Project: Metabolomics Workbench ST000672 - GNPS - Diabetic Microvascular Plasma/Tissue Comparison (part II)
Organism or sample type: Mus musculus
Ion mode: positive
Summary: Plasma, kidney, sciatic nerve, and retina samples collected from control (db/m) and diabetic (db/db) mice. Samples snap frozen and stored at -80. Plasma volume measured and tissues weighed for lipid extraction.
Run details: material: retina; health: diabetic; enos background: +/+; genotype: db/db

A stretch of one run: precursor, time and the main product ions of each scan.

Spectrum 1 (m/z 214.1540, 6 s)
{"msms": [[85.0374,19],[113.0295,60],[127.0810,46],[131.0764,10],[155.0743,40],[172.1008,7],[172.1357,12],[197.0798,7],[197.1188,100],[197.1401,6]]}

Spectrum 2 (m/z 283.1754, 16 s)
{"msms": [[102.9641,97],[114.9566,100],[162.9819,48],[163.0187,56],[171.0152,28],[196.1358,23],[223.0354,19],[223.1001,19],[227.0773,26],[241.1462,17]]}

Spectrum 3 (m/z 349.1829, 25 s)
{"msms": [[266.9758,4],[267.0605,3],[267.1209,3],[267.1561,1],[272.9824,1],[288.9532,1],[289.1358,1],[296.2295,2],[332.1949,2],[349.1815,100]]}

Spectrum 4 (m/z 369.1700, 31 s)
{"msms": [[88.1156,13],[105.0704,58],[163.1481,7],[233.1138,6],[237.1707,8],[296.1672,18],[308.9574,10],[309.1744,7],[352.2581,17],[369.1727,100]]}

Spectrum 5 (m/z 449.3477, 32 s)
{"msms": [[74.0989,10],[376.2608,11],[414.1948,1],[449.3484,100]]}

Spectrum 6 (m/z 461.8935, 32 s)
{"msms": [[74.1029,9],[119.0894,96],[120.0905,24],[135.0867,6],[416.2137,100],[417.2236,67],[429.0674,45],[445.1072,23]]}

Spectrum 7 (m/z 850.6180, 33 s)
{"msms": [[376.2604,12],[475.3643,100],[790.4624,3],[850.6170,13]]}

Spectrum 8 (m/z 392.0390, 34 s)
{"msms": [[57.0714,11],[149.0251,86],[150.0235,27],[167.0389,16],[168.0384,17],[320.9037,13],[357.2102,14],[374.2353,56],[375.2449,87],[376.2629,100]]}

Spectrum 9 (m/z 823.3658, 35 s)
{"msms": [[409.1620,31],[437.1945,100],[823.3659,32]]}

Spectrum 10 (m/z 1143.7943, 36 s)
{"msms": [[376.2609,64],[393.2877,100],[751.5120,33],[768.5388,99],[1143.7888,35]]}

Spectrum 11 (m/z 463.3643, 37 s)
{"msms": [[88.1137,69],[376.2600,16],[463.3643,100]]}

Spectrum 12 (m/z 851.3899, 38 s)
{"msms": [[376.2603,4],[377.2597,3],[437.1947,100],[475.3658,30],[476.3688,35],[851.3971,30]]}

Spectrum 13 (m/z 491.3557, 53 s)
{"msms": [[59.0644,100],[100.1141,45],[308.1892,32],[308.2008,30],[351.1345,48],[392.2502,94],[447.2440,31],[449.1774,31],[473.0274,32],[473.2086,56]]}

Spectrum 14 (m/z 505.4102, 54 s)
{"msms": [[88.1135,15],[119.0529,1],[341.0223,1],[365.1450,1],[408.3392,14],[422.2340,1],[425.3680,9],[444.9829,3],[445.1675,1],[505.4119,100]]}

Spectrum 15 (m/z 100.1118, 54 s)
{"msms": [[53.0415,7],[55.0573,100],[58.0709,3],[83.0876,77],[100.1143,79]]}

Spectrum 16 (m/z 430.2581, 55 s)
{"msms": [[88.1129,100],[89.0583,3],[100.1089,7],[102.1311,19],[251.1289,4],[271.2112,5],[310.1780,5],[333.2984,15],[413.2140,3],[430.2590,65]]}

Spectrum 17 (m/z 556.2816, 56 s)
{"msms": [[177.1091,3],[230.2491,4],[333.1279,3],[371.2287,12],[393.1457,23],[433.1682,5],[433.1886,4],[511.2232,100],[539.4087,4],[556.2832,43]]}

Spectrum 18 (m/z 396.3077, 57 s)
{"msms": [[60.0827,2],[85.0285,4],[88.1140,3],[217.1928,3],[235.1217,2],[239.1479,2],[297.1871,3],[379.2639,3],[379.3082,3],[396.3110,100]]}

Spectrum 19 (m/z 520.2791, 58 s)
{"msms": [[88.1134,40],[100.1072,2],[100.1142,1],[133.0890,1],[231.8618,7],[460.0248,2],[520.2783,100]]}

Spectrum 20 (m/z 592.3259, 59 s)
{"msms": [[59.0662,1],[88.1133,23],[230.2481,7],[495.3832,3],[495.4056,13],[512.4041,12],[532.1193,1],[575.1509,3],[592.3282,100]]}

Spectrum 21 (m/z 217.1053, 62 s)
{"msms": [[55.0597,5],[98.9763,62],[118.0826,5],[155.0654,7],[157.0166,20],[198.9730,8],[199.1432,6],[200.0894,26],[200.1994,31],[217.1073,100]]}

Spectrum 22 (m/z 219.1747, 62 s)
{"msms": [[54.9886,5],[56.9678,3],[71.9532,3],[98.9751,100],[116.9826,3],[149.0990,4],[158.9946,20],[159.0334,26],[189.1255,6],[219.1738,37]]}

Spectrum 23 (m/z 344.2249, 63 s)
{"msms": [[98.9849,20],[152.0623,7],[174.9921,10],[215.0265,6],[228.0955,4],[250.9995,17],[251.0527,5],[327.0072,37],[327.0786,100],[344.2245,8]]}

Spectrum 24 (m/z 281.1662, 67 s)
{"msms": [[57.0737,6],[58.0770,7],[98.9787,7],[127.0867,7],[149.0227,58],[150.0275,95],[151.0291,100],[161.0014,7],[206.0947,6],[281.1649,48]]}

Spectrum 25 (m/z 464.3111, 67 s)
{"msms": [[88.1115,16],[89.1163,4],[100.1175,1],[171.1380,4],[171.1582,1],[186.2258,2],[420.2794,2],[435.2687,3],[464.3071,100]]}

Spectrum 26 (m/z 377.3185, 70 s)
{"msms": [[98.9747,4],[214.9521,3],[238.1829,3],[256.9647,100],[274.9772,5],[304.2252,8],[316.9893,2],[317.0134,2],[317.0327,4],[377.3177,44]]}

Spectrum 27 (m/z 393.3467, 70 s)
{"msms": [[123.1159,2],[275.1751,2],[292.2019,3],[293.1849,3],[302.1845,6],[320.2576,6],[376.2583,100],[393.3453,35]]}

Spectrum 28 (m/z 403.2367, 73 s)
{"msms": [[59.0644,51],[88.1095,6],[100.1077,2],[280.9345,23],[280.9436,9],[342.9633,36],[368.3015,4],[403.2409,100]]}

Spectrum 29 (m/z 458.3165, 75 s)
{"msms": [[71.0878,7],[88.1141,66],[132.1357,25],[271.1562,7],[315.1774,73],[338.2040,32],[441.2794,18],[441.3153,100],[441.3787,9],[449.8069,55]]}

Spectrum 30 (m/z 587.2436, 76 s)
{"msms": [[59.0622,14],[88.1102,1],[133.0881,2],[318.8783,2],[465.2259,3],[526.9739,2],[570.4210,2],[587.2429,100]]}

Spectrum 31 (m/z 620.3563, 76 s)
{"msms": [[88.1135,11],[184.0736,1],[321.2367,1],[491.2807,3],[523.4133,7],[540.4493,15],[560.2444,1],[603.4061,6],[603.4258,1],[620.3567,100]]}

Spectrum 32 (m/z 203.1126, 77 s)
{"msms": [[82.9988,55],[83.0206,12],[101.0089,100],[101.9589,10],[101.9746,10],[102.0936,7],[143.0200,24],[143.0587,86],[185.0413,5],[186.1119,35]]}

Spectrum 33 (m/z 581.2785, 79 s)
{"msms": [[59.0631,4],[416.9269,6],[460.9354,1],[461.1870,1],[501.3531,3],[501.3816,11],[521.2365,4],[536.9722,2],[581.2731,100]]}

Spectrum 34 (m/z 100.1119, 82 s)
{"msms": [[53.0443,7],[55.0573,100],[83.0873,71],[100.1138,74]]}

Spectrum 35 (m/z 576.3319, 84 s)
{"msms": [[88.1132,29],[435.3138,2],[455.1983,2],[462.9909,2],[479.3979,16],[494.8396,1],[496.4205,26],[533.2369,8],[559.3715,2],[576.3331,100]]}

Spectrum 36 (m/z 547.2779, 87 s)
{"msms": [[59.0621,11],[133.0859,8],[184.0737,8],[291.2289,9],[292.2361,14],[403.2320,9],[404.2358,18],[529.3713,15],[530.3777,100],[547.2846,95]]}

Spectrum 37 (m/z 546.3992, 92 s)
{"msms": [[133.0868,4],[184.0728,12],[291.2302,6],[403.2332,9],[449.3884,7],[466.4077,4],[529.1826,4],[529.2087,4],[529.3780,35],[546.3992,100]]}

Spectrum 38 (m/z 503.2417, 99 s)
{"msms": [[105.0713,16],[119.0865,23],[383.1783,19],[406.3521,10],[406.3745,10],[442.8990,7],[444.2738,23],[459.1296,9],[486.3526,12],[503.2412,100]]}

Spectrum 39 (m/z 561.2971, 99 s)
{"msms": [[59.0628,9],[404.2409,6],[501.1322,5],[501.1554,7],[501.1886,10],[543.3815,2],[544.3568,2],[544.3803,9],[544.4105,6],[561.2949,100]]}

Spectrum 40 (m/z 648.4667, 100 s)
{"msms": [[184.0725,12],[261.2214,2],[261.2298,3],[305.2399,3],[463.3398,18],[507.3228,4],[603.2303,2],[604.2024,2],[631.4393,20],[648.4614,100]]}

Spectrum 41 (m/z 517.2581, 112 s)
{"msms": [[105.0713,3],[119.0862,26],[133.0623,3],[397.1663,4],[414.2849,3],[420.3778,4],[456.9376,5],[458.2962,12],[499.2312,3],[517.2583,100]]}

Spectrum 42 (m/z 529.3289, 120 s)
{"msms": [[104.1055,8],[162.9472,3],[236.9834,4],[327.2886,4],[366.1808,3],[445.2101,4],[492.3379,19],[499.7995,4],[527.6314,4],[529.3276,100]]}

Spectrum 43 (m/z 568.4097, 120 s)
{"msms": [[104.1083,2],[184.0730,14],[492.3455,7],[510.3546,100],[568.4061,14]]}

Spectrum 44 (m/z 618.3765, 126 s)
{"msms": [[88.1132,13],[454.2243,1],[473.2642,1],[474.2723,4],[477.3622,1],[533.3410,11],[558.2789,1],[558.4431,4],[559.1987,1],[618.3804,100]]}

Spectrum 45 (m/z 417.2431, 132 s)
{"msms": [[279.2158,22],[295.1903,25],[296.1943,30],[296.2078,15],[297.1983,100],[339.2331,8],[356.2166,12],[357.2308,24],[357.2495,12],[417.2393,55]]}

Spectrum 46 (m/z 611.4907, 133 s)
{"msms": [[295.1950,100],[313.2079,4],[355.2148,3],[551.4356,87]]}

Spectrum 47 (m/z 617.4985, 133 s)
{"msms": [[301.2132,2],[361.2208,6],[473.2764,4],[532.3375,4],[557.4387,100],[575.4437,12]]}

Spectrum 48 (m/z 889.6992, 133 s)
{"msms": [[573.4133,6],[633.4258,13],[829.4953,2],[829.6411,100],[847.6571,17]]}

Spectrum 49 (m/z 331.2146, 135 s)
{"msms": [[91.0575,47],[98.9854,66],[149.0242,66],[150.0237,60],[174.9914,57],[176.9883,40],[205.0859,39],[206.0898,45],[295.1901,57],[314.1442,100]]}

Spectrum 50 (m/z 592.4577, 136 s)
{"msms": [[295.1945,100],[472.1729,3],[532.3273,12],[534.3347,3],[547.1757,7],[551.4061,3],[551.4313,77],[574.3344,3],[574.4123,3],[575.3862,4]]}

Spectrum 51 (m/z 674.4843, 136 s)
{"msms": [[184.0741,6],[213.1128,6],[383.2063,16],[401.2139,17],[469.3460,13],[483.3635,11],[633.4370,8],[639.4443,23],[657.4354,8],[674.4742,100]]}

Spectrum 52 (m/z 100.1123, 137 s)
{"msms": [[53.0413,4],[54.8932,2],[55.0578,100],[83.0876,82],[100.1145,77]]}

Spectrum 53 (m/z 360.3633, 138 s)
{"msms": [[91.0542,3],[105.0327,9],[119.0873,20],[163.0748,32],[214.9535,2],[240.2713,5],[300.2114,2],[343.0991,3],[343.1642,7],[360.3630,100]]}

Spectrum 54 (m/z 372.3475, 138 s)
{"msms": [[88.1137,44],[245.2291,29],[283.2641,89],[283.2934,9],[337.1993,10],[337.2791,7],[337.3050,7],[355.1074,82],[355.1999,23],[372.3434,100]]}

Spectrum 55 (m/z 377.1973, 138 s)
{"msms": [[98.9768,4],[123.1181,3],[214.9525,3],[256.9646,100],[274.9775,5],[295.1935,11],[317.0194,6],[319.1930,3],[340.7747,2],[377.1979,30]]}

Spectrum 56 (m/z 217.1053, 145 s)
{"msms": [[98.9767,30],[118.0880,7],[155.0753,5],[157.0188,15],[158.0130,11],[158.0715,4],[173.0801,5],[175.9836,8],[199.0997,4],[217.1068,100]]}

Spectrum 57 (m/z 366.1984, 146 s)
{"msms": [[88.1127,40],[181.0685,3],[201.0435,6],[223.1074,7],[265.1130,2],[279.0942,100],[282.1886,3],[283.1664,5],[349.2991,7],[366.2021,31]]}

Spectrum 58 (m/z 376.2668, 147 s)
{"msms": [[88.1144,44],[102.1280,12],[256.9635,100],[274.9367,20],[316.0065,21],[316.0141,26],[316.1917,21],[334.1689,11],[359.3139,11],[376.2692,80]]}

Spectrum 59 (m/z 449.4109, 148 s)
{"msms": [[59.0628,11],[123.1137,2],[208.8946,1],[222.1279,1],[310.2710,2],[366.1631,2],[366.1956,2],[376.3196,8],[414.3499,5],[449.4083,100]]}

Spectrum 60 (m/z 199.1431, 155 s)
{"msms": [[74.0985,7],[87.0647,7],[98.9618,10],[98.9760,37],[157.0981,29],[157.9539,11],[157.9744,51],[158.0148,9],[180.9760,8],[199.1466,100]]}

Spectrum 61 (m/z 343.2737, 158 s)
{"msms": [[59.0633,100],[88.1124,24],[163.0741,15],[256.1626,19],[260.9488,7],[270.1472,9],[284.1930,9],[284.2668,63],[326.3077,7],[343.2722,46]]}

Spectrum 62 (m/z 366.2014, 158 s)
{"msms": [[88.1126,39],[201.0388,4],[201.0510,5],[223.1163,19],[279.0917,100],[279.1830,5],[283.1810,11],[324.2514,5],[349.2929,12],[366.2036,43]]}

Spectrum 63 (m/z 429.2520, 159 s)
{"msms": [[85.0293,8],[88.1141,8],[295.1914,71],[309.2107,76],[369.2237,13],[369.2397,10],[369.2660,7],[370.3046,11],[383.3362,15],[429.2482,100]]}

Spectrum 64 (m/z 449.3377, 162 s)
{"msms": [[59.0629,44],[88.1115,4],[368.3409,2],[376.3149,5],[389.2488,2],[391.2187,3],[414.3086,2],[431.2604,1],[432.1621,4],[449.3384,100]]}

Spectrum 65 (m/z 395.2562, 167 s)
{"msms": [[84.0836,3],[88.1149,7],[123.1183,4],[195.1257,6],[272.9857,5],[321.2091,35],[322.3102,7],[335.0013,5],[378.1791,4],[395.2617,100]]}

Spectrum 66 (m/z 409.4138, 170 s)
{"msms": [[58.0675,4],[98.0965,3],[149.0239,17],[150.0264,8],[280.1690,6],[336.3328,4],[392.2788,5],[392.2952,7],[392.3582,3],[409.4148,100]]}

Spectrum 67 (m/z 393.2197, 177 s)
{"msms": [[119.0857,13],[149.0233,18],[150.0258,16],[151.0270,8],[280.1361,8],[281.1637,7],[298.1438,100],[376.1898,32],[376.2584,39],[393.2169,40]]}

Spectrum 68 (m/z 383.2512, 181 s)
{"msms": [[88.1152,3],[95.0866,2],[309.2104,6],[322.9954,5],[323.2258,100],[325.2832,4],[341.2267,2],[365.2913,2],[365.3169,3],[383.2542,34]]}

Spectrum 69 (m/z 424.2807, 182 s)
{"msms": [[133.0847,5],[195.1202,3],[237.1494,7],[239.1485,22],[308.2942,5],[323.2275,100],[364.2212,3],[383.2438,9],[407.3398,9],[424.2798,25]]}

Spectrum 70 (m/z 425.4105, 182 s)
{"msms": [[100.1134,80],[172.9744,8],[239.1485,14],[323.2212,35],[324.2308,95],[326.3074,100],[365.1938,17],[408.3222,14],[408.3433,38],[425.4162,95]]}

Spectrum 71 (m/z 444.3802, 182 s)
{"msms": [[59.0628,32],[100.1124,3],[309.2172,1],[310.2150,3],[315.1831,2],[323.2251,4],[324.2303,12],[384.2483,3],[427.3046,2],[444.3777,100]]}

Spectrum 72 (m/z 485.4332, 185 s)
{"msms": [[100.1127,32],[307.2490,8],[323.2264,54],[324.2299,100],[365.2443,5],[384.2462,27],[384.2831,10],[425.2781,8],[425.3102,6],[485.4304,81]]}

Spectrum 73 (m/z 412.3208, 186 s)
{"msms": [[100.1138,16],[107.0701,4],[275.2567,33],[330.2465,7],[351.3012,8],[351.3165,9],[352.3128,100],[377.3355,6],[395.2843,5],[412.3183,31]]}

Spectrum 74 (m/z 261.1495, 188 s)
{"msms": [[98.9759,100],[99.9791,18],[139.9982,33],[158.9947,18],[159.0285,25],[160.0013,15],[160.0155,8],[160.0401,38],[201.0475,9],[201.1046,12]]}

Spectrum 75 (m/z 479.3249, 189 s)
{"msms": [[59.0626,18],[88.1125,25],[89.1144,4],[309.2116,9],[323.2239,9],[419.1889,5],[419.2253,17],[438.3037,8],[443.2689,5],[479.3296,100]]}

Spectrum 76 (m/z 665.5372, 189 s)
{"msms": [[184.0739,10],[321.0918,13],[321.1929,9],[323.2261,100],[339.2280,6],[505.3533,9],[594.1949,8],[605.4603,8],[607.4992,77],[665.5337,37]]}

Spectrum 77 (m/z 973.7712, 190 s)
{"msms": [[615.4567,9],[629.4808,6],[689.4943,66],[913.7341,29],[931.7250,2],[931.7484,2],[973.7672,100]]}

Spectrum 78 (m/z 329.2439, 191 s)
{"msms": [[98.9852,15],[174.9922,7],[176.9887,3],[250.9998,4],[252.9987,5],[284.1763,1],[294.2147,1],[312.1658,2],[312.2127,1],[329.2423,100]]}

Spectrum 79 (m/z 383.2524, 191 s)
{"msms": [[323.2255,100],[341.2356,3],[383.2539,23]]}

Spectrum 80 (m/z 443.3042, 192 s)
{"msms": [[256.2634,2],[309.2102,20],[323.2264,100],[341.2350,3],[383.2492,14],[383.2818,5],[425.3773,7]]}

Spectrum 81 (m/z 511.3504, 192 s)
{"msms": [[59.0638,15],[88.1144,2],[227.0449,3],[347.2442,3],[415.2551,1],[451.1143,2],[451.2252,2],[451.2582,2],[451.2985,3],[511.3542,100]]}

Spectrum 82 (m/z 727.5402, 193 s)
{"msms": [[309.2103,15],[323.2240,18],[383.2473,6],[443.2684,16],[607.4959,21],[667.5160,100],[727.5333,6]]}

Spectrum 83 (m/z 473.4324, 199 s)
{"msms": [[88.0773,4],[88.1129,86],[267.1396,2],[413.2669,37],[413.3235,2],[414.2720,4],[473.4310,100]]}

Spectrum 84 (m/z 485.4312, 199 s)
{"msms": [[83.0891,4],[100.1129,53],[323.2282,5],[324.2323,9],[365.2611,4],[384.2454,4],[444.2343,4],[444.2576,13],[444.2741,8],[485.4326,100]]}

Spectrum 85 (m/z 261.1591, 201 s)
{"msms": [[98.9762,100],[99.9789,25],[140.0035,31],[141.0061,19],[158.9968,18],[159.0320,19],[159.9991,17],[160.0348,18],[201.0263,11],[201.0624,10]]}

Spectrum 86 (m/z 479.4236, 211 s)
{"msms": [[88.1134,100],[89.1166,23]]}

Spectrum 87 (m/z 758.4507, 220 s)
{"msms": [[88.1135,9],[184.0741,10],[281.0472,5],[413.2599,2],[485.3176,2],[503.1075,2],[696.2087,3],[723.5196,3],[723.5547,4],[758.4479,100]]}

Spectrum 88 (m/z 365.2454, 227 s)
{"msms": [[180.0766,3],[199.0130,4],[203.0508,4],[217.0223,4],[222.1272,4],[244.9203,4],[264.1361,5],[305.1554,3],[305.2152,3],[365.2416,100]]}

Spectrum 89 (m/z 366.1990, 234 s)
{"msms": [[88.1135,46],[139.0095,3],[181.0591,7],[201.0447,13],[223.1120,12],[279.0944,100],[283.1764,4],[349.2333,4],[349.2972,7],[366.1994,27]]}

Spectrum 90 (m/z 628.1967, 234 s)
{"msms": [[223.0630,30],[266.9972,27],[281.0514,15],[341.0119,12],[341.0280,11],[355.0705,89],[371.0996,100],[429.0919,10],[445.1180,25],[628.1976,79]]}

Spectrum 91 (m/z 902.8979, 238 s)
{"msms": [[649.2105,3],[689.2419,4],[767.2889,9],[768.2927,5],[807.3206,7],[808.3238,4],[885.3662,100],[886.3694,80],[902.8921,3]]}

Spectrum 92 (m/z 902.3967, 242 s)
{"msms": [[649.2090,7],[689.2402,9],[767.2864,18],[807.3179,15],[885.3643,100],[887.0857,8],[887.3210,10],[887.5398,9],[887.7635,8],[902.3916,15]]}

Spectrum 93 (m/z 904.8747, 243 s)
{"msms": [[691.2480,2],[768.2895,3],[769.2968,7],[809.3262,6],[885.3671,29],[886.3699,8],[887.3738,100],[888.3767,20],[889.3721,3],[904.8687,11]]}

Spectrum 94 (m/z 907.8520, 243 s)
{"msms": [[890.3834,9],[904.4562,4],[907.8492,100]]}

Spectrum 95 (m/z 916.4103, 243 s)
{"msms": [[689.2427,3],[767.2948,7],[885.3644,100],[899.3585,2],[902.4094,6],[907.3354,3],[907.3729,2],[908.3474,5],[909.3917,4],[916.4094,19]]}

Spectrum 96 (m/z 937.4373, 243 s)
{"msms": [[88.1131,2],[767.2915,6],[807.3200,4],[885.3685,100],[886.3633,6],[902.3992,20],[928.8467,2],[937.4388,9]]}

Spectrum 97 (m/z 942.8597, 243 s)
{"msms": [[767.2728,2],[885.3658,35],[904.3381,100],[904.8241,5],[934.3555,3],[942.8609,78]]}

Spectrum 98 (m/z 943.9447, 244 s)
{"msms": [[59.0627,8],[807.3144,6],[885.3672,100],[886.3701,79],[887.3699,6],[902.3778,7],[903.4014,11],[904.3474,7],[905.3432,51],[943.9480,5]]}

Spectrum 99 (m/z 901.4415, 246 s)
{"msms": [[641.5196,5],[689.2345,3],[716.5291,3],[767.2937,8],[783.2815,16],[807.3166,7],[885.3671,100],[886.3652,5],[892.3835,6],[893.3835,5]]}

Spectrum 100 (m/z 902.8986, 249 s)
{"msms": [[649.2084,4],[689.2404,5],[767.2888,11],[768.2889,5],[807.3198,8],[808.3179,5],[885.3665,100],[886.3696,82],[902.8959,3]]}

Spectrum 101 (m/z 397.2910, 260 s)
{"msms": [[59.0622,3],[88.1126,2],[155.0317,13],[173.0415,14],[211.1454,2],[276.8737,2],[285.1670,15],[337.1994,2],[338.9718,2],[397.2928,100]]}

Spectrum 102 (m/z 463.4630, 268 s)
{"msms": [[88.1130,2],[123.1160,3],[324.3295,2],[390.3755,12],[428.2499,4],[430.0898,1],[445.3499,1],[445.3867,2],[446.4412,2],[463.4599,100]]}

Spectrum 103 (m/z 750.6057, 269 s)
{"msms": [[184.0708,3],[343.1517,2],[360.3264,2],[391.2854,9],[413.2666,100]]}

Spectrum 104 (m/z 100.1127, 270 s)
{"msms": [[53.0423,6],[55.0569,100],[58.0688,4],[67.0565,3],[83.0874,89],[100.1146,94]]}

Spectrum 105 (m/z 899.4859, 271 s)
{"msms": [[184.0742,7],[503.1873,69],[622.4998,6],[695.5021,99],[696.5319,3],[831.4221,17],[880.5038,8],[880.5291,5],[881.5604,4],[899.4891,100]]}

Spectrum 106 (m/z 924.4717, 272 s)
{"msms": [[509.2014,2],[596.2079,2],[596.2330,2],[647.5012,9],[695.5057,2],[837.4481,25],[866.5941,13],[906.5936,3],[907.5436,2],[924.4736,100]]}

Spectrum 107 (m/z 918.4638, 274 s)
{"msms": [[223.9713,1],[503.1858,47],[733.4471,1],[733.4761,1],[831.4250,21],[918.4627,100]]}

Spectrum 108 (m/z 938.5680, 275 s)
{"msms": [[59.0641,2],[522.1732,2],[695.5081,17],[696.4691,2],[878.5694,3],[880.4991,15],[880.5461,6],[880.5695,3],[921.5450,3],[938.5703,100]]}

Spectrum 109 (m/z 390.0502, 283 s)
{"msms": [[88.1133,100],[100.1062,16],[149.0186,19],[149.1280,38],[349.0554,59],[355.0722,59],[355.2744,59]]}

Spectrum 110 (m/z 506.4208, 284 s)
{"msms": [[88.1131,87],[123.1156,14],[124.1222,5],[366.3398,8],[367.3389,15],[405.3882,5],[432.3826,16],[433.3860,100],[504.8644,8],[506.4222,69]]}

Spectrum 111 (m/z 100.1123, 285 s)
{"msms": [[53.0431,4],[55.0568,100],[58.0700,2],[83.0879,79],[100.1142,87]]}

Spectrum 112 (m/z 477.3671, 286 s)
{"msms": [[59.0638,45],[86.0968,2],[87.0561,2],[102.1318,4],[404.3783,1],[460.4597,3],[477.3716,100]]}

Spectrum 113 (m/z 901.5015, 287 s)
{"msms": [[337.2784,6],[503.1847,9],[505.1990,14],[505.2150,7],[623.5070,29],[624.5062,100],[697.5200,29],[698.5135,7],[699.5397,8],[884.5304,25]]}

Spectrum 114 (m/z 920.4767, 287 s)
{"msms": [[503.1854,4],[504.1892,2],[505.2018,60],[833.4420,27],[920.4751,100]]}

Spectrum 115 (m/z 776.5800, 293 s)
{"msms": [[184.0732,18],[758.5649,43],[776.5787,100]]}

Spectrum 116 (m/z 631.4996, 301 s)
{"msms": [[59.0648,7],[302.1840,9],[358.2523,30],[376.2596,93],[468.4044,3],[512.4097,5],[512.4307,8],[530.4295,3],[614.4857,29],[631.5062,100]]}

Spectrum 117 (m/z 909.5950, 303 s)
{"msms": [[385.2720,2],[386.2760,2],[723.5341,12],[724.5364,100]]}

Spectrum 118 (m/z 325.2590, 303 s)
{"msms": [[88.1144,100],[182.1268,11],[196.1422,11],[208.1770,20],[223.1026,24],[224.1300,12],[226.1170,12],[238.1507,29],[266.1540,13],[308.2537,41]]}
